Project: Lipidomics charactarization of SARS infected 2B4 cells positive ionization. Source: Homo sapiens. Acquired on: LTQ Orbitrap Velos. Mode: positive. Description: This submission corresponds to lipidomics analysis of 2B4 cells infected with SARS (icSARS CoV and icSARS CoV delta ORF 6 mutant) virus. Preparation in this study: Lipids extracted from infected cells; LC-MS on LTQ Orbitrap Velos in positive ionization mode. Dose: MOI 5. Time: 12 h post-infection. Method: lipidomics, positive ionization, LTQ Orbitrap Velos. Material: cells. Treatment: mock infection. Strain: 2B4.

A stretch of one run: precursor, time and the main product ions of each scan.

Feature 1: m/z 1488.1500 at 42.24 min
692.661 4
693.608 4
694.675 2
716.668 5
718.599 51
719.608 83
720.613 58
721.619 3
732.596 8
733.629 11
734.607 10
742.621 20
743.639 2
744.622 10
745.629 7
746.592 19
756.686 3
758.654 3
760.601 3
768.625 73
769.633 100
770.640 57
772.620 6
782.702 13
783.641 14
784.627 10
795.764 6
796.642 4
901.694 4
902.727 6
903.716 5
951.740 4
952.754 9
953.703 5
1429.123 15

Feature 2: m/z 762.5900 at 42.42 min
184.007 100
184.985 28
185.995 10
378.243 3
404.317 4
577.533 3

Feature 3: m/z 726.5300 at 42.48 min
361.265 16
362.269 30
363.263 23
364.251 69
365.245 100
366.238 55
585.525 4
667.492 5
708.546 33

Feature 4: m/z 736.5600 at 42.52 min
184.033 84
184.996 28
186.021 11
350.287 3
359.243 31
376.298 4
378.280 100
595.501 2
718.557 19

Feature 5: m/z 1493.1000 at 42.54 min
719.853 4
720.579 3
721.643 4
731.687 3
732.574 83
733.602 82
734.591 41
735.612 32
745.560 3
746.679 14
747.698 22
748.729 4
749.669 11
758.622 41
759.595 44
760.637 100
761.619 88
762.614 8
772.705 8
773.689 10
774.709 11
775.752 21
786.689 2
857.590 2
915.433 3
916.737 5
941.693 2
943.714 3
944.686 5
957.711 2
1434.105 21

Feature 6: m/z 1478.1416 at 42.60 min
717.725 3
718.612 100
719.636 3
732.626 13
734.595 11
735.601 3
743.632 3
744.636 20
758.640 3
760.624 72
761.565 4
774.638 12
901.648 3
943.739 10
1419.222 7

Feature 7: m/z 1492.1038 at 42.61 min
718.551 3
719.651 4
720.704 3
731.602 4
732.580 88
733.587 4
734.590 42
746.609 18
747.742 2
748.660 6
758.567 45
760.616 100
761.612 6
762.745 2
772.608 10
773.806 2
774.585 12
786.732 2
915.755 6
941.730 2
943.617 7
944.726 3
1433.172 8

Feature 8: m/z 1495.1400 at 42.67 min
733.604 2
734.575 86
735.595 80
748.603 13
749.590 10
760.581 94
761.587 100
762.668 3
774.608 13
775.602 15
917.573 3
918.706 5
943.660 4
944.740 8
1436.148 10

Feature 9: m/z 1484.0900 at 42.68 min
502.392 5
689.797 4
690.925 5
691.544 5
692.480 12
716.656 57
718.609 99
720.594 2
730.644 7
732.726 6
734.624 3
736.732 3
742.674 41
748.949 4
749.607 7
758.011 3
762.922 3
763.668 10
764.765 8
765.626 4
766.654 65
767.672 3
768.617 100
769.680 3
780.806 15
782.673 16
792.700 7
794.700 36
879.595 5
891.693 6
899.822 2
900.947 4
901.895 7
923.732 2
948.917 5
1425.245 21

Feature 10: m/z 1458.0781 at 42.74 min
664.822 9
690.626 78
691.671 15
692.585 39
706.615 5
714.698 8
716.715 27
718.730 25
720.933 16
730.589 7
736.694 14
740.732 13
742.693 15
766.565 26
768.760 100
780.847 9
782.772 8
814.599 13
816.620 10
905.664 9
925.754 4
949.663 4
979.739 8
1118.682 16
1399.181 13

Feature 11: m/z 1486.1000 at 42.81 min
542.869 6
692.618 15
718.574 86
719.559 16
720.864 2
726.765 2
730.630 7
732.801 6
742.614 32
744.741 43
763.672 4
766.716 8
768.570 100
770.072 7
770.702 5
782.675 15
783.891 3
794.836 6
795.836 4
842.758 2
853.734 2
901.577 4
925.747 2
949.681 3
951.379 3
977.731 2
1303.303 4
1427.133 7

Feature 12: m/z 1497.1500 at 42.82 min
734.616 35
735.613 91
736.607 86
737.575 35
748.654 6
749.619 15
750.730 11
751.728 3
760.647 35
761.618 98
762.629 100
763.618 43
774.680 6
775.713 15
776.640 16
777.615 7
918.487 5
919.638 5
920.716 2
943.676 2
944.718 5
945.788 6
946.806 4
1438.115 15

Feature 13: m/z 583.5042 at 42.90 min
135.068 3
149.047 2
157.031 3
161.101 2
163.083 3
171.085 3
175.097 3
185.117 3
187.077 4
201.166 4
203.146 8
219.195 2
259.234 4
261.237 5
267.192 8
269.184 23
271.269 6
277.219 9
279.222 100
281.267 2
285.190 15
287.219 6
297.241 4
303.280 3
305.272 3
327.243 3
393.368 3
425.431 5
471.399 3
481.580 2
491.446 19
493.450 2
509.540 9
527.353 32
547.553 6
565.519 38

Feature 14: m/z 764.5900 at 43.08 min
184.004 100
185.004 47
186.009 54
186.999 14
188.061 2
623.665 6
705.484 5

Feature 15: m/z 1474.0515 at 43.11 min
690.446 12
692.480 17
703.681 10
704.883 18
706.615 62
707.255 14
714.661 25
716.553 13
720.818 19
730.802 18
732.609 59
733.347 11
735.267 13
736.708 7
737.708 12
738.623 22
740.643 15
742.483 36
743.759 10
744.723 82
750.845 12
756.904 11
758.601 65
760.675 37
768.652 100
769.768 33
770.736 60
782.597 20
830.555 7
897.839 12
925.677 11
927.849 10
953.808 13
973.070 8
1114.123 13
1415.126 14

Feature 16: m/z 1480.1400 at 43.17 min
718.619 88
719.605 100
720.655 92
721.468 3
732.700 10
733.809 16
734.729 36
735.641 17
736.710 10
744.784 19
745.701 29
746.720 32
747.694 3
748.684 5
749.713 6
760.596 83
761.679 79
762.719 39
763.970 4
774.669 12
775.641 18
776.793 12
787.736 2
845.661 5
884.723 2
885.636 2
902.611 3
917.594 2
919.818 4
928.844 5
943.742 11
944.678 10
945.795 9
1297.232 4
1420.591 7
1421.265 17

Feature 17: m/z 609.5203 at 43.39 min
149.073 3
161.063 3
171.028 3
173.083 3
175.188 4
185.071 3
187.165 3
199.102 4
201.112 4
203.171 3
213.139 3
221.068 3
227.116 3
261.295 4
267.218 4
269.194 10
277.180 6
279.228 100
281.201 5
285.263 7
287.204 6
293.221 2
305.243 27
311.220 9
313.329 4
327.325 3
331.207 3
355.051 27
371.213 3
507.525 3
517.531 6
535.484 6
553.372 15
573.509 3
591.554 40
592.528 3

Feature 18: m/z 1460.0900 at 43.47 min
692.641 23
706.914 13
718.655 4
730.858 24
744.618 40
758.637 6
760.870 10
768.609 100
770.743 17
942.830 4
1418.720 11

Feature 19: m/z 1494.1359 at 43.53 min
734.560 96
735.236 4
748.540 13
760.602 100
761.606 3
774.702 12
917.670 6
943.633 6
1435.152 6

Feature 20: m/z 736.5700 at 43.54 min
184.033 100
185.015 31
186.029 13

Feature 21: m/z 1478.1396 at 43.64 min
692.633 4
716.590 2
717.578 5
718.604 100
719.225 4
732.628 11
734.604 11
744.630 18
748.688 2
758.597 2
760.618 72
761.625 6
762.715 4
774.639 13
786.644 4
901.802 3
943.677 12
1419.206 7

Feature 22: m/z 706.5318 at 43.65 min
183.995 100
185.005 5
266.225 13
706.533 13

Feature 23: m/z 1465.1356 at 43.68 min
703.724 5
704.622 48
705.623 80
718.635 7
719.624 8
730.645 7
731.704 11
734.619 12
735.635 7
760.635 100
761.635 55
762.653 7
774.709 10
775.667 9
887.675 2
888.793 5
917.687 9
943.734 52
944.739 18
945.742 8
1406.199 6

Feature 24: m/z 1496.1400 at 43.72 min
734.628 54
735.617 85
736.599 43
748.651 7
749.676 12
750.651 7
760.639 49
761.628 100
762.653 55
774.693 5
775.654 16
776.650 8
918.782 4
919.779 4
943.687 2
944.703 5
945.704 5
1437.165 12

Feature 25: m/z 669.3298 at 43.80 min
277.227 10
295.232 85
339.979 29
613.420 3
650.848 3
652.254 100

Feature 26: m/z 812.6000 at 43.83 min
184.037 100
184.973 21
186.071 5
311.348 3
627.580 43
752.614 2
753.614 4

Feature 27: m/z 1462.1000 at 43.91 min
308.058 15
692.693 3
702.433 5
706.396 4
708.641 2
715.576 3
716.720 5
718.632 28
730.599 15
732.765 5
744.663 15
745.744 4
746.563 5
757.523 3
758.581 19
760.737 3
769.488 6
884.667 94
885.586 100
902.469 3
941.775 3
942.654 4
944.885 5
945.486 4
954.922 2

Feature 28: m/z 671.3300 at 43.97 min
277.224 7
279.333 2
295.260 51
296.315 18
297.250 23
340.004 8
340.968 5
341.999 12
653.179 10
654.284 100

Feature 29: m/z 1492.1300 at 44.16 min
706.602 12
730.719 3
731.658 6
732.614 100
733.622 3
734.644 5
746.637 13
748.689 2
758.620 7
760.636 80
761.692 4
762.656 3
774.671 14
786.735 12
915.758 5
943.769 9
944.790 4
1433.212 5

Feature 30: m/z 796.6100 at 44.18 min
184.037 100
184.987 13
186.063 3
653.600 3
654.612 4
655.622 36
737.537 4
779.277 2

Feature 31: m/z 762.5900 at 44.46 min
184.052 100
185.039 29
186.032 11
378.268 9
385.258 3

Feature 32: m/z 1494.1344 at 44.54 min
732.580 6
733.592 10
734.587 92
748.658 17
760.596 100
761.563 9
762.654 6
774.689 14
917.595 6
943.741 5
1435.116 6

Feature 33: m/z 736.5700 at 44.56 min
184.023 100
185.023 31
186.023 13
378.267 5

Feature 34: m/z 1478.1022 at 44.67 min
692.609 7
716.656 2
717.682 6
718.583 100
719.516 3
732.611 18
734.595 8
744.722 12
746.606 5
748.715 2
760.619 80
761.628 8
762.709 4
771.784 2
772.720 2
774.608 15
786.639 4
901.681 5
943.690 10
1419.173 9

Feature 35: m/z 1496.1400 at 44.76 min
733.658 2
734.620 59
735.628 91
736.605 51
748.603 9
749.674 12
750.717 7
760.621 54
761.622 100
762.617 61
763.589 3
764.750 2
774.638 7
775.603 15
776.665 11
918.754 7
919.701 3
943.756 3
944.846 6
945.788 3
1437.103 11

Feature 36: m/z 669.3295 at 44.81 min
277.281 11
295.251 96
339.990 30
651.207 6
652.265 100
652.865 3

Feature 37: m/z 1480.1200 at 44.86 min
692.583 7
693.553 7
706.651 10
717.771 3
718.615 51
719.605 83
720.584 95
721.717 3
732.588 51
733.600 12
734.684 33
736.635 5
744.644 4
745.614 7
746.672 35
747.657 4
748.673 15
760.613 100
761.590 73
762.605 40
774.725 28
775.713 12
776.714 7
786.667 7
787.674 4
788.664 12
804.763 3
805.674 3
902.949 7
903.782 4
917.718 5
929.743 3
943.746 9
944.767 15
945.650 12
1421.179 14

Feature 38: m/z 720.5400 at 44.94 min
184.001 17
184.974 2
577.556 10
578.616 14
579.530 100
580.253 5

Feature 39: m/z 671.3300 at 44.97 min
277.348 3
295.253 37
296.293 16
297.362 21
340.084 4
341.044 6
342.012 12
652.998 7
654.272 100

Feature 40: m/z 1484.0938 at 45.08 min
496.401 6
565.169 6
692.462 10
694.630 10
697.759 6
708.700 11
716.619 13
718.721 42
720.907 8
721.545 21
722.562 27
723.533 20
734.552 79
735.739 100
736.707 65
737.858 9
744.683 17
748.788 38
749.668 99
750.656 73
761.717 21
763.728 13
764.725 42
766.777 18
768.849 48
780.762 23
781.570 9
794.752 52
808.647 6
872.836 10
917.847 9
932.790 14
1425.355 22
